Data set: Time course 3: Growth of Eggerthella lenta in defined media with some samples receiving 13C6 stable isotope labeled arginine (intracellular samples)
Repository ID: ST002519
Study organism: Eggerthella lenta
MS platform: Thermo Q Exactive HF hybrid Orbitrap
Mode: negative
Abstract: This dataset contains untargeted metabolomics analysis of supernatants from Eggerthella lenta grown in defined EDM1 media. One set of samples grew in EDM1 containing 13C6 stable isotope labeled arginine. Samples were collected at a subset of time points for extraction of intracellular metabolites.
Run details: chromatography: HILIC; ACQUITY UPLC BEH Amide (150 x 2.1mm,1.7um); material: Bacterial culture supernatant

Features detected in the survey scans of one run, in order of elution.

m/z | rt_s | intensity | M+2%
502.286 | 566 | 4.2e4 | -
236.100 | 566 | 4.2e4 | -
176.039 | 566 | 4.2e4 | -
179.125 | 566 | 4.0e4 | -
136.052 | 566 | 2.5e4 | -
241.092 | 566 | 1.3e5 | -
114.056 | 566 | 5.8e4 | -
91.020 | 566 | 5.6e4 | -
119.035 | 566 | 4.2e4 | -
88.004 | 566 | 3.7e4 | -
369.198 | 566 | 3.5e4 | -
132.080 | 566 | 3.1e4 | -
584.324 | 566 | 3.1e4 | -
132.923 | 566 | 3.1e4 | -
103.040 | 566 | 3.0e4 | -
273.029 | 566 | 2.6e4 | -
410.212 | 566 | 2.3e4 | -
319.035 | 566 | 2.0e4 | -
95.025 | 566 | 1.7e4 | -
128.062 | 566 | 1.7e4 | -
116.996 | 566 | 1.5e4 | -
104.905 | 566 | 1.4e4 | -
108.057 | 567 | 3.3e4 | -
110.025 | 567 | 2.2e4 | -
125.036 | 567 | 1.6e4 | -
717.283 | 568 | 5.5e4 | -
543.170 | 568 | 1.9e5 | -
282.022 | 568 | 9.9e4 | -
118.927 | 568 | 2.8e4 | -
191.987 | 568 | 2.8e4 | -
202.929 | 568 | 2.2e4 | -
268.055 | 568 | 1.5e4 | -
235.926 | 569 | 3.3e4 | -
91.007 | 569 | 2.2e4 | -
467.175 | 569 | 1.9e4 | -
187.889 | 569 | 1.4e4 | -
158.046 | 569 | 1.4e4 | -
641.148 | 570 | 7.5e4 | -
96.975 | 570 | 4.7e4 | -
565.152 | 570 | 2.7e4 | -
134.895 | 570 | 2.2e4 | -
88.988 | 570 | 2.2e4 | -
369.058 | 571 | 1.7e5 | -
133.014 | 571 | 7.7e4 | -
233.930 | 571 | 4.2e4 | -
739.126 | 571 | 3.0e4 | -
663.129 | 571 | 2.2e4 | -
160.935 | 571 | 2.1e4 | -
334.077 | 571 | 1.5e4 | -
185.947 | 571 | 1.5e4 | -
188.888 | 571 | 1.4e4 | -
467.035 | 571 | 1.8e5 | -
232.931 | 571 | 1.6e5 | -
96.987 | 571 | 1.1e5 | -
391.041 | 571 | 6.6e4 | -
154.096 | 571 | 4.0e4 | -
188.942 | 571 | 3.0e4 | -
212.134 | 571 | 1.5e4 | -
116.072 | 572 | 1.8e5 | -
272.065 | 572 | 8.8e4 | -
229.937 | 572 | 8.1e4 | -
565.013 | 572 | 6.6e4 | -
147.030 | 572 | 6.2e4 | -
489.018 | 572 | 5.9e4 | -
243.075 | 572 | 2.8e4 | -
61.979 | 572 | 2.3e4 | -
190.888 | 572 | 1.6e4 | -
662.990 | 572 | 1.4e4 | -
142.051 | 573 | 1.5e5 | -
154.028 | 573 | 9.4e4 | -
327.033 | 573 | 7.8e4 | -
293.063 | 573 | 7.4e4 | -
332.032 | 573 | 6.1e4 | -
118.927 | 573 | 4.2e4 | -
586.995 | 573 | 4.1e4 | -
684.972 | 573 | 2.7e4 | -
196.951 | 573 | 2.4e4 | -
320.021 | 573 | 2.2e4 | -
85.004 | 573 | 2.1e4 | -
120.020 | 573 | 1.7e4 | -
422.978 | 573 | 1.6e4 | -
608.977 | 573 | 1.4e4 | -
154.099 | 574 | 8.1e4 | -
277.013 | 574 | 6.3e4 | -
272.011 | 574 | 2.9e4 | -
510.999 | 574 | 1.6e4 | -
263.173 | 574 | 1.4e5 | -
132.080 | 574 | 4.4e4 | -
254.914 | 574 | 1.7e4 | -
229.060 | 575 | 9.1e4 | -
404.101 | 575 | 3.6e4 | -
227.071 | 575 | 3.0e4 | -
164.957 | 576 | 1.8e5 | -
365.098 | 576 | 6.4e4 | -
417.070 | 576 | 5.8e4 | -
231.008 | 576 | 5.7e4 | -
328.985 | 576 | 5.5e4 | -
222.044 | 576 | 5.4e4 | -
96.966 | 576 | 4.3e4 | -
380.096 | 576 | 3.8e4 | -
214.005 | 576 | 3.4e4 | -
380.956 | 576 | 3.3e4 | -
346.843 | 576 | 2.8e4 | -
174.947 | 576 | 2.6e4 | -
367.093 | 576 | 2.4e4 | -
232.903 | 576 | 2.3e4 | -
293.176 | 576 | 2.1e4 | -
187.018 | 576 | 2.1e4 | -
363.098 | 576 | 2.1e4 | -
210.065 | 576 | 2.0e4 | -
419.065 | 576 | 1.9e4 | -
284.979 | 576 | 1.8e4 | -
194.896 | 576 | 1.5e4 | -
600.893 | 576 | 1.5e4 | -
180.931 | 576 | 1.4e4 | -
578.911 | 576 | 1.4e4 | -
314.906 | 577 | 2.0e5 | -
96.952 | 577 | 1.1e5 | -
105.019 | 577 | 8.6e4 | -
382.956 | 577 | 7.8e4 | -
237.084 | 577 | 5.6e4 | -
144.030 | 577 | 4.6e4 | -
132.946 | 577 | 4.3e4 | -
279.013 | 577 | 4.2e4 | -
175.072 | 577 | 4.1e4 | -
480.934 | 577 | 4.1e4 | -
198.918 | 577 | 4.1e4 | -
155.046 | 577 | 3.3e4 | -
149.045 | 577 | 3.0e4 | -
132.030 | 577 | 2.8e4 | -
232.944 | 577 | 2.3e4 | -
384.952 | 577 | 2.3e4 | -
343.995 | 577 | 2.2e4 | -
304.968 | 577 | 2.1e4 | -
390.901 | 577 | 2.1e4 | -
316.022 | 577 | 2.0e4 | -
91.000 | 577 | 1.9e4 | -
194.942 | 577 | 1.7e4 | -
502.916 | 577 | 1.6e4 | -
302.967 | 577 | 1.5e4 | -
118.927 | 577 | 4.1e4 | -
61.979 | 577 | 3.4e4 | -
126.020 | 577 | 2.2e4 | -
117.021 | 577 | 1.4e4 | -
240.001 | 578 | 3.5e4 | -
217.953 | 578 | 1.6e4 | -
212.018 | 578 | 1.6e4 | -
114.934 | 579 | 7.1e4 | -
475.997 | 579 | 6.1e4 | -
400.002 | 579 | 6.0e4 | -
302.025 | 579 | 5.8e4 | -
159.023 | 579 | 5.5e4 | -
497.980 | 579 | 4.1e4 | -
148.919 | 579 | 3.7e4 | -
573.974 | 579 | 2.9e4 | -
151.984 | 579 | 2.8e4 | -
70.011 | 579 | 2.2e4 | -
595.957 | 579 | 2.2e4 | -
531.917 | 579 | 1.9e4 | -
433.940 | 579 | 1.9e4 | -
70.012 | 579 | 1.7e4 | -
120.012 | 579 | 1.5e4 | -
103.004 | 579 | 1.4e4 | -
117.929 | 579 | 1.6e5 | -
192.929 | 579 | 1.1e5 | -
146.924 | 579 | 9.7e4 | -
96.960 | 579 | 9.4e4 | -
113.926 | 579 | 5.5e4 | -
194.924 | 579 | 4.0e4 | -
142.929 | 579 | 3.1e4 | -
92.929 | 579 | 2.1e4 | -
330.985 | 579 | 2.0e4 | -
379.968 | 579 | 1.8e4 | -
194.938 | 579 | 1.5e4 | -
116.072 | 580 | 1.7e5 | -
130.051 | 580 | 1.7e5 | -
102.020 | 580 | 1.4e5 | -
98.025 | 580 | 1.0e5 | -
325.017 | 580 | 4.2e4 | -
145.051 | 580 | 1.8e4 | -
165.075 | 580 | 1.4e4 | -
96.987 | 581 | 7.1e4 | -
116.921 | 583 | 1.1e5 | -
96.953 | 583 | 3.9e4 | -
385.038 | 583 | 3.5e4 | -
61.997 | 583 | 3.0e4 | -
207.015 | 583 | 3.0e4 | -
132.067 | 583 | 3.6e4 | -
455.021 | 583 | 3.0e4 | -
132.946 | 583 | 2.9e4 | -
231.994 | 583 | 2.1e4 | -
96.966 | 583 | 2.0e4 | -
398.016 | 584 | 1.8e4 | -
231.918 | 584 | 1.6e4 | -
113.926 | 585 | 5.7e4 | -
115.923 | 585 | 1.9e4 | -
466.802 | 585 | 1.5e4 | -
159.965 | 585 | 2.2e5 | -
96.960 | 585 | 1.3e5 | -
210.962 | 585 | 3.8e4 | -
198.894 | 585 | 3.5e4 | -
510.860 | 585 | 2.4e4 | -
296.872 | 585 | 1.8e4 | -
98.949 | 585 | 1.7e4 | -
231.942 | 585 | 1.6e4 | -
233.007 | 585 | 1.5e4 | -
303.131 | 585 | 1.5e4 | -
253.032 | 586 | 7.8e4 | -
412.883 | 587 | 1.2e5 | -
178.884 | 587 | 7.0e4 | -
351.009 | 587 | 4.6e4 | -
413.034 | 587 | 1.6e4 | -
197.895 | 588 | 8.8e4 | -
194.906 | 588 | 8.7e4 | -
434.865 | 588 | 4.8e4 | -
213.880 | 588 | 3.6e4 | -
532.842 | 588 | 2.9e4 | -
115.897 | 588 | 2.0e4 | -
264.882 | 588 | 1.9e4 | -
134.865 | 588 | 1.6e4 | -
154.928 | 588 | 1.4e4 | -
414.831 | 588 | 1.4e4 | -
162.914 | 588 | 1.4e4 | -
146.966 | 588 | 8.9e4 | -
444.820 | 588 | 3.0e4 | -
132.868 | 588 | 2.6e4 | -
127.924 | 588 | 1.7e4 | -
275.826 | 588 | 1.5e4 | -
137.024 | 588 | 1.4e4 | -
210.914 | 588 | 1.4e4 | -
134.895 | 589 | 1.1e5 | -
216.854 | 589 | 7.3e4 | -
336.888 | 589 | 5.5e4 | -
181.947 | 589 | 4.8e4 | -
237.898 | 589 | 3.8e4 | -
284.916 | 589 | 3.8e4 | -
194.900 | 589 | 3.8e4 | -
195.860 | 589 | 2.5e4 | -
456.847 | 589 | 1.6e4 | -
564.779 | 589 | 1.5e4 | -
161.914 | 590 | 9.7e4 | -
179.892 | 590 | 3.8e4 | -
316.854 | 590 | 3.8e4 | -
294.871 | 590 | 3.6e4 | -
155.866 | 590 | 2.0e4 | -
91.008 | 590 | 1.8e4 | -
259.859 | 590 | 1.6e4 | -
195.906 | 590 | 1.5e4 | -
231.945 | 590 | 1.5e4 | -
270.989 | 590 | 1.5e4 | -
248.922 | 591 | 9.5e4 | -
153.869 | 591 | 2.7e4 | -
296.820 | 591 | 2.1e4 | -
177.903 | 591 | 1.4e4 | -
116.906 | 592 | 1.5e4 | -
387.054 | 592 | 6.5e4 | -
202.929 | 592 | 2.0e4 | -
115.943 | 592 | 1.9e4 | -
311.001 | 592 | 1.5e4 | -
260.998 | 593 | 1.5e5 | -
358.976 | 593 | 1.1e5 | -
456.953 | 593 | 6.6e4 | -
434.970 | 593 | 5.6e4 | -
352.028 | 593 | 3.8e4 | -
285.040 | 593 | 1.9e4 | -
501.023 | 594 | 1.8e5 | -
203.943 | 594 | 1.6e5 | -
179.056 | 594 | 1.6e5 | -
74.007 | 594 | 1.2e5 | -
411.018 | 594 | 1.1e5 | -
133.014 | 594 | 8.8e4 | -
64.953 | 594 | 7.1e4 | -
141.960 | 594 | 5.9e4 | -
429.028 | 594 | 5.2e4 | -
155.046 | 594 | 4.5e4 | -
340.939 | 594 | 4.4e4 | -
86.025 | 594 | 4.1e4 | -
266.034 | 594 | 3.8e4 | -
243.008 | 594 | 3.8e4 | -
117.997 | 594 | 3.3e4 | -
129.936 | 594 | 3.1e4 | -
122.008 | 594 | 3.1e4 | -
64.951 | 594 | 3.0e4 | -
74.006 | 594 | 2.5e4 | -
63.945 | 594 | 2.3e4 | -
380.946 | 594 | 2.2e4 | -
242.010 | 594 | 1.7e4 | -
240.941 | 594 | 1.5e4 | -
63.944 | 594 | 1.5e4 | -
117.043 | 594 | 1.5e4 | -
174.926 | 594 | 2.1e4 | -
178.051 | 594 | 1.4e4 | -
358.966 | 595 | 8.5e4 | -
594.039 | 595 | 7.7e4 | -
116.072 | 596 | 1.8e5 | -
130.051 | 596 | 1.7e5 | -
129.056 | 596 | 1.0e5 | -
98.939 | 596 | 5.0e4 | -
98.974 | 596 | 4.5e4 | -
164.948 | 596 | 4.2e4 | -
96.692 | 596 | 2.9e4 | -
145.942 | 596 | 1.9e4 | -
132.923 | 596 | 1.8e4 | -
144.920 | 596 | 1.6e4 | -
213.073 | 596 | 1.4e4 | -
176.917 | 596 | 2.0e5 | -
101.934 | 596 | 1.1e5 | -
257.845 | 596 | 9.2e4 | -
79.957 | 596 | 7.5e4 | -
292.895 | 596 | 4.1e4 | -
198.919 | 596 | 3.7e4 | -
251.868 | 596 | 3.3e4 | -
198.928 | 596 | 3.2e4 | -
341.936 | 596 | 3.1e4 | -
64.960 | 596 | 2.1e4 | -
119.976 | 596 | 2.0e4 | -
212.131 | 596 | 1.9e4 | -
178.913 | 596 | 1.8e4 | -
186.077 | 596 | 1.6e4 | -
141.002 | 596 | 1.5e4 | -
116.996 | 596 | 1.5e4 | -
260.839 | 597 | 2.1e5 | 9
261.836 | 597 | 1.5e5 | -
314.877 | 597 | 9.6e4 | -
276.842 | 597 | 9.2e4 | -
346.814 | 597 | 4.0e4 | -
306.910 | 597 | 2.5e4 | -
102.932 | 597 | 2.1e4 | -
189.940 | 597 | 2.1e4 | -
258.081 | 597 | 2.0e4 | -
652.868 | 597 | 2.0e4 | -
198.885 | 597 | 1.8e4 | -
198.881 | 597 | 1.8e4 | -
330.851 | 597 | 1.4e4 | -
229.937 | 598 | 1.6e5 | -
179.883 | 598 | 1.5e5 | -
336.859 | 598 | 5.9e4 | -
297.909 | 598 | 5.8e4 | -
251.904 | 598 | 4.7e4 | -
304.982 | 598 | 3.4e4 | -
232.883 | 598 | 3.4e4 | -
369.039 | 598 | 1.6e4 | -
276.851 | 598 | 1.6e4 | -
214.859 | 598 | 1.4e4 | -
237.888 | 598 | 1.7e5 | -
233.930 | 598 | 7.7e4 | -
197.886 | 598 | 5.9e4 | -
218.905 | 598 | 4.2e4 | -
153.869 | 598 | 3.6e4 | -
567.041 | 598 | 3.3e4 | -
189.932 | 598 | 2.9e4 | -
157.931 | 598 | 2.7e4 | -
327.920 | 598 | 2.4e4 | -
180.883 | 598 | 2.0e4 | -
135.895 | 598 | 1.9e4 | -
100.915 | 598 | 1.8e4 | -
100.926 | 598 | 1.8e4 | -
138.971 | 598 | 1.8e4 | -
456.943 | 598 | 1.7e4 | -
134.895 | 599 | 1.3e5 | -
145.924 | 599 | 9.4e4 | -
185.947 | 599 | 2.9e4 | -
122.976 | 599 | 2.1e4 | -
143.952 | 599 | 1.6e4 | -
95.952 | 599 | 1.5e4 | -
142.944 | 599 | 1.4e4 | -
216.854 | 600 | 1.3e5 | -
438.113 | 600 | 6.7e4 | -
294.862 | 600 | 6.6e4 | -
188.942 | 600 | 6.1e4 | -
186.934 | 600 | 4.0e4 | -
259.849 | 600 | 3.5e4 | -
210.963 | 600 | 3.2e4 | -
390.871 | 600 | 2.7e4 | -
314.886 | 600 | 2.6e4 | -
155.866 | 600 | 2.6e4 | -
217.854 | 600 | 2.6e4 | -
111.947 | 600 | 2.3e4 | -
249.942 | 600 | 1.6e4 | -
193.898 | 600 | 1.6e4 | -
292.914 | 600 | 1.4e4 | -
212.134 | 600 | 1.4e4 | -
346.824 | 600 | 1.4e4 | -
216.919 | 600 | 1.1e5 | -
161.914 | 600 | 1.0e5 | -
314.896 | 600 | 6.8e4 | -
362.876 | 600 | 4.2e4 | -
296.820 | 600 | 3.6e4 | -
179.892 | 600 | 3.3e4 | -
338.942 | 600 | 2.8e4 | -
231.945 | 600 | 2.2e4 | -
175.072 | 600 | 1.8e4 | -
159.965 | 601 | 1.3e5 | -
178.884 | 601 | 5.6e4 | -
237.898 | 601 | 4.7e4 | -
181.938 | 601 | 3.6e4 | -
316.844 | 601 | 2.4e4 | -
162.914 | 601 | 1.6e4 | -
358.976 | 602 | 2.2e4 | -
114.934 | 603 | 5.8e4 | -
